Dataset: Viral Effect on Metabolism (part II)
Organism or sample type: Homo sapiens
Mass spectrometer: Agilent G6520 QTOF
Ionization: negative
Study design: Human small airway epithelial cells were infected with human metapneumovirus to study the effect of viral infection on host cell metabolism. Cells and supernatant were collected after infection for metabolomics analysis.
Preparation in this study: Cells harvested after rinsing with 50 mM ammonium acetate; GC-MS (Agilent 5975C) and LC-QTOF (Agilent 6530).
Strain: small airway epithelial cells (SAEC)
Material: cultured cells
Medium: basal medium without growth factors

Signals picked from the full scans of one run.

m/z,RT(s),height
289.071,685,2.2e3
262.948,685,1.8e3
225.080,685,1.2e3
689.389,685,1.0e3
544.971,685,9.9e2
98.952,687,2.2e3
269.044,688,1.5e3
220.944,688,1.1e3
392.867,688,1.1e3
289.074,689,2.2e3
254.959,689,1.6e3
238.956,689,9.8e2
225.078,690,9.9e2
269.041,691,1.5e3
463.281,691,1.0e3
309.029,691,9.7e2
414.996,691,9.4e2
235.181,693,1.8e3
248.050,693,1.1e3
302.946,694,1.7e3
135.971,694,1.1e3
319.090,694,9.7e2
373.052,695,1.7e3
439.026,695,1.4e3
394.975,695,1.2e3
214.937,695,9.3e2
511.321,696,1.1e3
310.929,696,2.0e3
434.943,696,1.3e3
353.181,696,1.3e3
419.155,696,1.1e3
391.238,696,1.1e3
478.966,698,1.3e3
217.003,698,1.2e3
255.105,698,9.5e2
412.993,698,1.5e3
225.081,698,1.1e3
202.054,700,1.8e3
325.026,700,1.5e3
417.270,700,1.4e3
419.150,700,1.1e3
132.996,700,1.1e3
226.082,700,9.3e2
473.281,700,1.7e3
337.232,700,1.4e3
430.972,700,1.1e3
431.095,700,1.0e3
459.149,700,9.9e2
334.143,700,9.6e2
358.168,701,1.4e3
273.041,701,1.4e3
353.177,701,1.1e3
309.025,701,9.8e2
373.000,702,1.9e3
220.064,702,1.6e3
518.958,702,1.2e3
228.104,703,1.8e3
201.026,703,1.6e3
384.949,703,1.1e3
238.898,703,1.0e3
463.288,704,1.2e3
661.368,704,9.5e2
253.074,705,1.7e3
390.250,705,1.6e3
447.269,705,1.5e3
503.278,705,1.1e3
307.028,706,1.7e3
517.285,706,1.1e3
349.036,706,1.1e3
432.259,706,9.6e2
232.925,706,9.4e2
185.150,706,9.4e2
305.027,707,2.7e3
214.938,707,1.4e3
459.314,708,1.7e3
488.274,708,1.3e3
248.046,708,1.2e3
494.971,708,1.1e3
222.929,709,1.1e3
435.273,709,1.0e3
261.127,709,1.0e3
262.075,709,1.0e3
608.382,709,9.3e2
488.280,710,1.2e3
664.346,710,1.1e3
178.982,711,1.3e3
368.916,711,1.2e3
222.932,711,9.8e2
597.400,711,9.2e2
286.913,712,2.1e3
291.055,712,2.0e3
227.200,712,1.9e3
267.036,712,1.3e3
177.984,713,1.3e3
414.253,713,1.2e3
173.957,713,1.2e3
243.075,714,2.0e3
174.957,714,1.2e3
326.904,714,9.7e2
194.940,715,2.3e3
220.067,715,1.3e3
196.989,715,9.2e2
254.957,716,2.2e3
310.926,716,1.1e3
259.070,716,1.1e3
163.048,716,1.1e3
511.319,717,1.7e3
330.979,717,1.4e3
176.929,718,1.2e3
344.963,719,1.9e3
325.020,719,1.6e3
503.272,720,1.1e3
435.280,721,1.1e3
408.279,721,1.0e3
245.046,722,1.8e3
271.084,722,1.7e3
330.982,722,1.5e3
262.953,723,2.9e3
417.270,723,1.4e3
463.286,723,1.3e3
490.283,723,9.7e2
380.973,723,9.7e2
286.101,724,1.2e3
365.242,724,1.1e3
275.103,724,9.8e2
609.353,725,1.2e3
261.127,725,9.6e2
275.054,725,9.2e2
262.073,726,1.0e3
494.297,727,1.3e3
220.064,727,1.2e3
232.921,727,1.1e3
665.336,727,9.3e2
279.039,727,9.2e2
470.255,728,2.1e3
251.060,728,1.4e3
488.276,728,1.2e3
225.080,728,1.1e3
531.287,728,1.0e3
262.871,728,9.8e2
476.320,728,9.7e2
192.069,729,1.5e3
261.059,729,1.2e3
191.067,729,1.0e3
501.268,729,1.0e3
399.144,729,1.0e3
305.031,732,1.7e3
517.284,732,1.4e3
165.033,733,1.6e3
503.276,733,1.2e3
352.863,733,1.2e3
211.067,733,1.1e3
1062.020,733,1.1e3
286.968,733,1.0e3
388.816,733,9.8e2
489.282,734,2.6e3
214.939,734,2.5e3
210.914,734,1.3e3
196.989,734,1.0e3
488.280,735,1.6e3
238.901,735,1.4e3
291.094,735,1.2e3
278.925,735,1.2e3
279.042,735,9.5e2
270.935,736,1.5e3
513.292,736,1.4e3
194.941,737,2.7e3
302.882,737,9.7e2
318.916,737,9.6e2
515.292,738,1.9e3
344.973,738,1.5e3
476.329,738,1.2e3
201.025,739,2.6e3
472.254,739,1.7e3
271.085,739,1.5e3
217.004,739,1.2e3
129.091,739,9.8e2
261.057,740,1.3e3
305.025,740,1.3e3
529.284,740,1.1e3
511.321,741,2.2e3
274.053,741,2.1e3
94.981,741,2.1e3
136.937,741,1.8e3
192.957,741,1.5e3
609.349,741,1.2e3
232.914,741,1.0e3
663.355,742,1.5e3
261.124,742,1.1e3
531.283,742,1.1e3
380.974,742,1.1e3
337.229,742,1.0e3
253.069,743,1.4e3
273.024,743,1.2e3
345.090,743,1.2e3
502.252,744,1.0e3
260.880,746,2.6e3
352.858,747,1.1e3
235.110,747,1.1e3
489.277,748,2.4e3
206.913,748,1.7e3
432.817,748,1.2e3
262.877,748,1.2e3
416.840,748,1.1e3
159.012,748,9.5e2
271.017,748,9.4e2
435.284,749,1.5e3
366.843,749,1.5e3
291.098,749,1.3e3
304.169,749,1.3e3
391.246,749,1.0e3
271.083,750,1.1e3
132.936,751,2.4e3
202.053,751,1.9e3
194.943,751,1.4e3
490.285,751,9.6e2
114.926,753,1.3e3
269.044,753,1.2e3
262.875,753,1.0e3
342.824,754,1.7e3
448.789,754,9.9e2
174.059,755,2.1e3
470.252,755,1.7e3
432.263,755,1.3e3
445.270,756,9.9e2
276.855,757,1.3e3
165.019,758,1.4e3
271.009,758,1.2e3
140.940,758,1.0e3
471.261,759,1.2e3
263.038,759,1.2e3
222.893,759,1.2e3
444.242,760,1.2e3
351.094,760,1.2e3
156.951,760,1.0e3
511.292,760,1.0e3
495.270,760,9.7e2
248.051,760,9.6e2
463.287,761,1.3e3
635.359,761,1.3e3
470.254,762,1.7e3
448.267,762,1.4e3
417.269,762,1.3e3
173.959,762,9.6e2
333.059,763,2.3e3
637.342,763,1.0e3
347.210,765,1.5e3
154.060,765,1.0e3
230.991,767,1.6e3
253.217,767,1.1e3
174.954,767,1.1e3
529.288,767,1.0e3
261.127,767,9.7e2
461.282,768,2.2e3
462.279,768,9.6e2
473.283,769,2.5e3
262.075,769,1.1e3
460.300,769,9.4e2
488.283,770,1.6e3
280.984,770,1.6e3
475.300,770,1.3e3
61.989,770,1.3e3
291.100,770,1.3e3
215.036,770,1.1e3
253.020,771,2.9e3
459.309,771,2.8e3
236.862,771,1.8e3
209.069,771,1.6e3
304.169,771,1.5e3
663.349,771,1.3e3
330.979,771,1.1e3
450.308,771,9.8e2
591.334,772,1.5e3
495.270,772,1.1e3
435.286,773,1.8e3
476.330,773,1.7e3
132.995,773,1.1e3
497.278,773,9.8e2
116.997,773,9.3e2
418.253,774,1.4e3
258.920,774,1.3e3
501.266,774,9.2e2
285.046,775,2.3e3
232.923,775,1.1e3
489.282,776,2.8e3
136.937,776,1.4e3
516.303,776,1.0e3
514.298,777,1.8e3
463.282,777,1.7e3
220.065,777,1.4e3
503.279,778,1.5e3
60.993,778,1.4e3
209.978,778,1.4e3
583.338,778,1.2e3
444.246,778,1.1e3
365.237,779,1.2e3
275.952,779,1.2e3
663.354,779,9.6e2
388.135,779,9.6e2
169.986,780,2.3e3
82.975,780,1.4e3
194.004,780,1.2e3
259.976,780,9.6e2
280.980,781,1.2e3
361.003,782,9.9e2
380.978,782,9.5e2
329.959,783,1.4e3
133.032,783,1.2e3
305.939,784,1.9e3
339.031,784,1.2e3
395.929,784,1.2e3
222.035,784,1.1e3
345.933,784,9.8e2
323.047,785,1.4e3
225.990,786,1.4e3
560.024,787,2.4e3
415.010,787,1.5e3
250.031,787,1.5e3
506.094,787,1.4e3
266.004,787,1.3e3
735.068,787,1.0e3
522.068,788,2.5e3
566.035,788,1.9e3
582.008,788,1.8e3
167.022,788,1.2e3
406.964,788,1.1e3
180.990,788,1.1e3
392.993,788,1.0e3
751.042,788,9.3e2
239.967,789,1.9e3
538.042,789,1.7e3
228.046,789,1.3e3
769.024,789,9.3e2
869.092,790,2.7e3
528.078,790,2.6e3
204.005,790,1.5e3
280.985,790,1.4e3
225.993,790,1.0e3
1038.123,790,1.0e3
550.060,790,9.7e2
847.110,791,3.1e3
853.117,791,2.6e3
250.028,792,1.6e3
380.096,792,9.2e2
430.978,793,1.1e3
480.978,793,1.0e3
684.082,796,3.1e3
722.038,796,1.5e3
475.296,797,1.2e3
724.073,797,1.2e3
182.044,797,1.2e3
174.956,797,1.1e3
489.285,799,2.2e3
476.332,799,1.9e3
435.283,799,1.7e3
417.269,799,1.5e3
463.281,799,1.3e3
404.230,799,9.6e2
326.851,800,1.3e3
470.254,800,1.2e3
448.266,800,1.2e3
608.380,800,1.1e3
460.304,801,1.1e3
325.020,802,1.4e3
82.975,802,1.4e3
347.212,802,1.3e3
274.052,803,1.6e3
517.284,803,1.4e3
513.291,803,1.3e3
583.348,804,1.0e3
488.282,805,1.4e3
334.143,805,9.6e2
294.901,805,9.2e2
471.268,806,1.1e3
435.286,807,1.9e3
274.053,807,1.7e3
418.256,807,1.4e3
262.075,807,1.1e3
450.309,807,1.1e3
637.344,807,9.6e2
472.257,808,1.3e3
621.350,808,9.5e2
480.968,809,1.8e3
228.931,809,1.4e3
460.303,809,1.2e3
318.146,809,1.1e3
156.946,809,1.0e3
663.351,810,1.2e3
588.954,811,2.0e3
515.292,811,1.5e3
209.069,812,1.5e3
1030.012,813,2.3e3
957.966,813,2.0e3
881.025,813,1.4e3
339.032,813,1.2e3
112.985,813,1.2e3
1062.019,813,1.2e3
206.914,813,1.1e3
119.136,813,1.0e3
325.186,813,1.0e3
